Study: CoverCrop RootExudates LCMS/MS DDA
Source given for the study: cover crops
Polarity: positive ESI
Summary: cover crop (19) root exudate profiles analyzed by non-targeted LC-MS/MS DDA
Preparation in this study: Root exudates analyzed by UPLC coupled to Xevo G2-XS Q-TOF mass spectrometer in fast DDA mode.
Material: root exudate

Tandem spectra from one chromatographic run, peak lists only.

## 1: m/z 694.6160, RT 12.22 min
strong (>30%): 281.190 309.279 309.292 311.296 315.192 315.209
medium (5-30%): 100.117 145.105 281.204 282.194 284.234 310.288 311.318 316.199 484.070 497.984 540.857 548.290

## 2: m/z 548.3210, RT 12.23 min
strong (>30%): 518.345 548.321
medium (5-30%): 89.060 117.097 164.077 201.169 291.107 298.337 411.237 426.219 484.766 489.067 504.386 508.410 518.327 518.843 519.330 519.838

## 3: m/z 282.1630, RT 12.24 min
strong (>30%): 212.118 212.126 242.246
medium (5-30%): 87.051 88.074 115.058 131.087 134.098 135.122 199.074 207.122 211.111 211.132 223.115 236.122 239.141 242.261 265.106

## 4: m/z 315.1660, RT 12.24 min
strong (>30%): 211.111 211.119
medium (5-30%): 212.114 229.121
weak (<5%): 195.107 229.130 235.157 269.187 279.174

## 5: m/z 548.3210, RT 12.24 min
strong (>30%): 211.115 518.333 518.353 518.835 548.318
medium (5-30%): 159.122 210.184 212.102 252.188 281.186 284.102 313.113 337.232 348.224 400.979 456.303 465.227 526.847

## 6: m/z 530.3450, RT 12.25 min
strong (>30%): 131.090 175.038 193.133 222.141 285.187 288.166 295.172 300.221 383.193 401.042 460.265 467.376 471.247 474.543 489.364 490.119 496.320 496.840

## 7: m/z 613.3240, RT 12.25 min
strong (>30%): 227.126 237.124 238.137 283.183 310.913 471.239 496.338 573.296
medium (5-30%): 151.144 175.104 177.116 184.141 193.130 211.106 317.204 385.197 415.261 490.304

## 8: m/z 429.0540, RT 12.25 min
strong (>30%): 147.062 154.088 388.263 389.284
medium (5-30%): 105.068 198.871 245.117 284.182 284.949 295.043 305.181 315.222 319.194 321.174 329.196 347.988 350.343 412.245

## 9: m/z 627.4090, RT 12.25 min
strong (>30%): 627.413
medium (5-30%): 59.052 211.112 253.166 253.196 278.862 295.190 296.064 299.203 347.186 408.976 415.261 429.241 449.513 474.829 506.472 572.375 609.308

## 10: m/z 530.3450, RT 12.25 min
strong (>30%): 251.150 490.348 496.320 496.824
medium (5-30%): 96.924 175.960 229.199 245.111 271.199 295.106 402.133 403.260 431.283 471.237 491.276 493.310 496.843 512.254

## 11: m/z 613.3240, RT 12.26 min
strong (>30%): 613.330
medium (5-30%): 116.038 133.092 179.137 211.114 237.125 297.189 415.249 483.298
weak (<5%): 211.105 287.206 313.189 345.254 397.188 408.348 414.302 567.321 595.357

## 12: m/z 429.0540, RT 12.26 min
strong (>30%): 89.058 122.117 133.095 245.137 388.266
medium (5-30%): 102.065 109.099 131.093 220.058 265.142 326.980 333.144 380.238 387.266 388.987 389.276 389.292 412.288

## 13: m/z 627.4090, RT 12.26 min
strong (>30%): 627.418
medium (5-30%): 159.140 177.119 211.115 231.107 239.238 247.096 299.189 314.190 326.846 335.169 341.117 349.174 420.308 427.081 441.380 473.319 599.341

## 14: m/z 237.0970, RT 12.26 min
strong (>30%): 207.082 221.096 222.108
medium (5-30%): 77.037 179.087 193.104 194.079 207.044 207.120 209.096 209.138 222.094 223.105
weak (<5%): 167.082 179.097 207.253 208.096 209.084

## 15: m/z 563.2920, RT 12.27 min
strong (>30%): 67.059 108.081 280.175 321.156 335.132 365.166 377.221 441.786 441.803 441.817 474.331 478.291 518.915 522.396 523.136
medium (5-30%): 139.915 211.114 449.281

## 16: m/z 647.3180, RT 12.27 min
strong (>30%): 107.969 175.141 271.207 273.228 295.177 319.160 343.198 354.181 367.161 367.208 378.885 474.323 546.280 588.422 601.346 602.332 630.460 632.336

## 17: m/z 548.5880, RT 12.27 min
strong (>30%): 87.044 139.079 261.045 265.167 281.206 283.184 323.238 334.182 351.150 356.081 433.360 441.743 451.290 452.294 505.321 508.294 519.352 530.431

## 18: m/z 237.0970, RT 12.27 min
strong (>30%): 207.081 222.106
medium (5-30%): 153.073 178.080 179.087 193.095 194.071 194.082 195.114 203.084 207.113 208.088 221.096 223.105
weak (<5%): 167.091 195.082 208.074 219.124

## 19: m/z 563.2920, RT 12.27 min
strong (>30%): 283.166 283.185 441.787 441.807 441.823 503.189 522.375 522.386
medium (5-30%): 189.082 198.155 250.150 251.140 296.181 336.230 365.172 474.826 475.337 546.836

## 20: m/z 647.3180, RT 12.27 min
strong (>30%): 160.118 188.113 210.099 232.114 279.132 280.026 281.191 295.176 318.159 386.773 403.220 565.263 601.325 602.328 606.296 606.357 607.317 612.820

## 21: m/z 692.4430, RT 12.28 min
strong (>30%): 692.444
medium (5-30%): 103.078 133.087 184.019 233.812 251.171 253.158 281.178 289.174 295.204 393.249 448.239 523.356 551.501 598.885 615.403 616.083 652.307

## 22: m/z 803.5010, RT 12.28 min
strong (>30%): 803.499
weak (<5%): 89.064 175.133 215.107 276.207 278.172 311.292 365.229 412.728 428.191 459.714 508.218 563.375 668.560 679.480 701.369 769.543 801.808

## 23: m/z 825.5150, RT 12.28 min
strong (>30%): 825.515
weak (<5%): 173.078 201.108 274.165 299.130 308.172 314.149 544.359 548.255 558.868 585.389 606.782 649.927 675.313 773.488 796.028 808.439 810.850

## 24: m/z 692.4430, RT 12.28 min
strong (>30%): 175.129 188.121 193.128 229.141 281.691 285.190 291.217 315.199 367.230 423.204 434.723 532.344 589.412 674.532 679.431 686.942
medium (5-30%): 253.123 387.249

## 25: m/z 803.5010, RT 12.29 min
strong (>30%): 803.503
weak (<5%): 221.134 233.076 241.189 293.156 377.009 426.240 460.324 514.290 571.938 573.333 631.251 658.924 740.889 766.379 768.570 769.478 786.427

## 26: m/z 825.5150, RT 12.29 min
strong (>30%): 825.523
medium (5-30%): 546.774 743.497
weak (<5%): 117.091 229.127 238.227 259.119 284.153 423.309 522.265 564.437 606.359 657.389 700.940 744.495 750.461 768.479 783.513

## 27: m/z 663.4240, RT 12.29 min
strong (>30%): 646.028 663.431
medium (5-30%): 171.153 213.113 309.277 311.295 349.158 353.172 385.147 385.177 390.258 475.297 523.478 564.342 617.350 620.346 634.927 645.424

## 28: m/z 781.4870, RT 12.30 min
strong (>30%): 781.492
weak (<5%): 117.088 159.144 279.175 280.176 307.192 361.262 366.343 497.400 526.068 630.028 631.472 636.585 654.362 674.029 688.943 708.394 725.509

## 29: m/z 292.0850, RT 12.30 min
strong (>30%): 277.092
medium (5-30%): 79.054 93.076 134.990 159.068 166.929 169.914 189.167 193.814 196.116 221.124 222.104 235.093 262.078 265.085 265.167 277.124 278.089

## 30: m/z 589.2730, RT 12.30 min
strong (>30%): 59.047 95.090 202.104 211.110 305.152
medium (5-30%): 205.005 223.111 227.113 233.125 297.181 305.166 312.305 335.079 359.187 431.296 519.312 534.764 548.342

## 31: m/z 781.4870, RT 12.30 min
strong (>30%): 781.490
weak (<5%): 100.114 175.135 232.164 234.151 254.055 277.159 341.801 369.207 397.203 399.272 401.894 406.661 427.381 639.340 734.543 741.328 741.449

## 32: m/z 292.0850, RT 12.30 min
strong (>30%): 91.055 197.104 221.133 250.966 251.046 264.086 277.092 278.096
medium (5-30%): 91.050 109.069 135.090 161.133 163.027 181.950 263.084 265.143 265.164 278.109

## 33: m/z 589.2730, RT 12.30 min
strong (>30%): 95.086 117.095 133.094 161.134 175.131 175.142 269.225 277.130 297.186 299.171 305.155 306.156 306.195 335.172 365.193 374.261 472.918
medium (5-30%): 391.234

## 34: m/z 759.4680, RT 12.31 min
strong (>30%): 759.478
weak (<5%): 184.072 279.178 385.244 406.276 510.870 563.968 609.406 640.658 654.453 674.415 675.759 678.980 681.470 723.516 728.920 741.413 746.585

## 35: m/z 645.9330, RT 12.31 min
strong (>30%): 117.094 140.075 190.094 193.112 224.072 281.192 305.142 313.181 317.164 317.228 353.180 368.167 520.349 529.254 601.724 605.372 606.296 627.415

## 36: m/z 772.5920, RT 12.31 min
strong (>30%): 173.116 177.112 221.133 235.108 236.094 291.184 297.138 313.321 418.275 461.260 534.439 545.341 575.374 635.410 705.503 719.485 727.552 772.583

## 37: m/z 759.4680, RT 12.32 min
strong (>30%): 759.475
weak (<5%): 89.059 151.119 157.141 197.149 279.172 292.179 295.172 330.212 425.212 430.693 513.984 661.445 669.447 669.723 701.452 702.182 715.407

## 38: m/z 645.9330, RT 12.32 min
strong (>30%): 131.069 274.223 281.191 285.189 297.197 303.209 517.404 628.367
medium (5-30%): 119.089 189.118 286.196 297.177 305.195 353.168 369.257 500.268 612.424 612.915

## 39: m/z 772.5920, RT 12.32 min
strong (>30%): 133.080 155.181 161.119 221.998 243.144 280.971 434.289 453.094 455.346 516.087 521.333 537.586 554.340 575.374 626.375 693.968 727.559 755.361

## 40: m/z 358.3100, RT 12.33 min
strong (>30%): 358.312
medium (5-30%): 313.112 319.052 330.268
weak (<5%): 116.051 148.035 151.061 158.089 161.036 192.110 204.131 216.042 226.188 240.115 260.259 269.245 284.129 285.058

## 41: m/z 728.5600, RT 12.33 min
strong (>30%): 89.055 117.093 133.078 133.083 133.090 163.123 247.029 282.040 313.183 453.791 530.185 530.766 559.369 584.418 643.376 661.523 686.204 709.460

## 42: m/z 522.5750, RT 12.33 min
strong (>30%): 481.332 481.344 482.339
medium (5-30%): 121.096 133.083 135.098 150.033 208.140 209.104 210.141 212.128 223.068 283.205 294.142 309.861 383.239 479.305 482.326

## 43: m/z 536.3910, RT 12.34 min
strong (>30%): 337.198 448.276 508.122
medium (5-30%): 206.953 211.110 359.187 383.288 389.380 391.368 393.253 413.811 413.828 422.042 433.267 461.037 495.130 495.261 518.335

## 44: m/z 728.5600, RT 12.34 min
strong (>30%): 133.089 177.113 264.142 313.320 314.191 327.203 329.212 526.804 555.299 613.134 656.391 670.089 683.520 683.543 701.394 708.794 709.441
medium (5-30%): 600.384

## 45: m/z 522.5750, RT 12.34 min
strong (>30%): 376.142 382.260 397.194 402.211 481.336 482.334
medium (5-30%): 164.933 175.139 184.069 190.035 239.134 239.145 270.324 400.137 461.308 466.286 487.326 488.341

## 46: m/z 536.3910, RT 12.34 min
strong (>30%): 215.181 256.271 282.196 337.188 413.815 495.269
medium (5-30%): 163.006 211.112 267.103 300.056 336.046 393.262 409.018 449.278 454.833 468.362 504.365 505.817

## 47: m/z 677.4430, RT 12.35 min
strong (>30%): 217.096 237.155 301.176 318.197 319.162 319.178 320.139 356.316 415.273 451.216 473.329 580.416 596.207 612.930 619.362 637.350 649.420 660.350

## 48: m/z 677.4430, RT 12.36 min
strong (>30%): 100.109 133.094 152.090 200.136 217.160 229.148 254.143 280.194 297.199 313.178 314.183 315.222 319.185 504.354 505.197 505.358 636.366 648.416

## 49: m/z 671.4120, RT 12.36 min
strong (>30%): 227.135 313.185 315.210 390.194 473.286 627.368 631.353 632.352 658.174
medium (5-30%): 155.106 196.140 312.298 363.143 392.170 397.235 539.606 572.951 629.410

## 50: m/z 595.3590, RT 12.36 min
strong (>30%): 297.186 299.203
medium (5-30%): 111.121 133.090 227.109 228.111 267.166 281.190 281.203 283.224 298.181 300.198 300.211 340.359 396.298 554.340 572.709
weak (<5%): 237.127

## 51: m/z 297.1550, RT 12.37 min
strong (>30%): 197.096 209.100 211.108 227.102 227.112 241.119 269.193
medium (5-30%): 81.068 95.086 181.102 194.074 210.104 213.087 214.124 228.111 247.121 256.265 257.216

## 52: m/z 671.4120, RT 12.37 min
strong (>30%): 671.421
weak (<5%): 213.125 280.967 286.173 297.181 311.160 313.179 416.239 459.291 473.812 509.251 626.356 631.307 631.340 631.363 653.467 653.629 655.406

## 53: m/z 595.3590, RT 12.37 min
strong (>30%): 281.191 297.189 299.202 595.364
medium (5-30%): 81.039 101.062 133.084 211.116 227.104 227.113 229.121 241.131 267.178 280.188 281.053 297.179 298.187 300.204

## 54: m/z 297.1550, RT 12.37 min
strong (>30%): 197.104 209.096 213.097 227.107 227.114 241.125 269.196
medium (5-30%): 93.074 184.112 198.107 211.118 223.121 228.112 241.117 256.256 256.267 282.154 283.166

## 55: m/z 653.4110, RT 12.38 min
strong (>30%): 100.115 107.975 145.134 186.124 210.154 212.121 233.179 279.175 281.190 295.169 299.195 325.149 326.187 352.237 428.209 612.396 613.140 613.384

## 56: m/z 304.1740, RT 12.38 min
strong (>30%): 259.139 261.155 275.169 289.175
medium (5-30%): 62.980 121.066 133.993 192.196 207.108 220.119 245.940 246.120 247.127 254.147 261.125 262.165 263.157 291.096

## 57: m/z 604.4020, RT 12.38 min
strong (>30%): 133.101 139.120 249.127 262.162 281.173 312.304 313.182 324.148 327.149 405.928 444.410 456.775 475.482 476.015 478.072 507.271 561.445 563.322

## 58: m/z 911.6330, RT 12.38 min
strong (>30%): 911.622
medium (5-30%): 599.435
weak (<5%): 246.144 275.070 321.223 371.242 388.773 554.193 590.412 601.703 610.333 634.358 723.386 826.298 837.393 847.535 866.197 866.563

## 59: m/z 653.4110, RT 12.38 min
strong (>30%): 131.088 169.119 211.117 261.074 279.177 281.194 282.188 295.173 299.204 319.158 373.205 397.230 607.490 612.337 612.414 614.374 617.360 635.404

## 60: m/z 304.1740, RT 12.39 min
strong (>30%): 91.059 143.085 169.101 172.093 176.058 181.112 190.090 191.075 217.049 220.102 220.123 223.225 246.130 248.132 261.157 274.158 275.163 275.174

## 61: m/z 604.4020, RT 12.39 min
strong (>30%): 85.105 195.129 281.201 306.194 307.236 351.152 376.319 391.321 423.290 433.309 441.321 444.788 475.399 563.307 563.390 569.395 572.783
medium (5-30%): 301.099

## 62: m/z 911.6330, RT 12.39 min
strong (>30%): 911.629
medium (5-30%): 769.495
weak (<5%): 117.086 175.125 301.029 309.218 355.204 508.066 524.074 595.888 599.440 725.419 785.576 787.426 871.619 889.534 893.399 894.076

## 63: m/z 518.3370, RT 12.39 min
strong (>30%): 186.065 222.188 297.186 301.156 319.172 326.228 406.207 462.278 477.329
medium (5-30%): 97.105 208.139 234.056 248.051 297.198 365.199 391.207 463.265 481.322

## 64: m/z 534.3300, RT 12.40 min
strong (>30%): 488.354
medium (5-30%): 222.179 222.188 366.255 383.294 461.271 489.347 494.326 494.378 517.322 517.345
weak (<5%): 174.090 211.099 211.115 433.273 461.257 467.313 534.331

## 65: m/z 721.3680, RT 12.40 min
strong (>30%): 721.371
medium (5-30%): 279.136 427.210 596.984 685.392 703.433
weak (<5%): 117.096 314.182 424.225 453.180 455.248 468.232 524.288 642.516 646.465 655.343 675.508 681.404

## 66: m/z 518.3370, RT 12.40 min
strong (>30%): 297.195 462.272 518.329
medium (5-30%): 97.103 199.042 211.107 211.116 236.132 237.154 289.227 304.125 319.136 319.170 409.949 416.354 437.162 461.273 463.265

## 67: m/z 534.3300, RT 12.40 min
strong (>30%): 488.353
medium (5-30%): 222.192 461.270 489.357 493.330 517.331
weak (<5%): 264.074 268.181

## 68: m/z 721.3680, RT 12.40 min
strong (>30%): 174.126 215.062 218.098 281.195 294.177 333.142 336.144 424.252 425.393 427.216 453.253 523.262 595.407 655.391 680.323 685.568 704.441 704.599

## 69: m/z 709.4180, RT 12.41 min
strong (>30%): 709.429
weak (<5%): 131.087 204.154 213.138 293.163 295.180 377.100 396.316 399.220 427.205 428.212 467.910 499.244 608.398 612.393 651.363 652.372 669.416

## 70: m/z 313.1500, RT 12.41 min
strong (>30%): 189.094 213.093 227.109 256.262 257.262 257.274
medium (5-30%): 123.120 139.040 171.085 181.077 211.068 211.117 225.087 226.102 256.275 283.164 285.188 295.181

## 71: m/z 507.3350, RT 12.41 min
strong (>30%): 154.837 289.060 299.179 309.195 445.357 507.333
medium (5-30%): 59.051 170.115 251.132 251.173 256.158 288.203 310.204 404.291 406.335 421.217 467.319 467.335

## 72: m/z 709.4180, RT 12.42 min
strong (>30%): 709.428
weak (<5%): 98.926 115.078 171.080 189.152 223.117 226.093 283.162 345.206 375.199 426.300 546.218 607.360 642.390 664.353 667.356 675.913 701.957

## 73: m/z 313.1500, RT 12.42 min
strong (>30%): 256.269 257.267
medium (5-30%): 57.075 123.120 149.142 171.084 173.094 185.096 189.093 197.098 211.111 225.088 227.105 243.105 252.145 267.171 271.200 285.184

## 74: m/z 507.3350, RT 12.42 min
strong (>30%): 171.068 181.093 210.959 211.119 223.116 291.237 309.185 353.237 391.165 413.354 416.034 440.213 449.343 477.105
medium (5-30%): 133.098 291.202 379.246 388.153
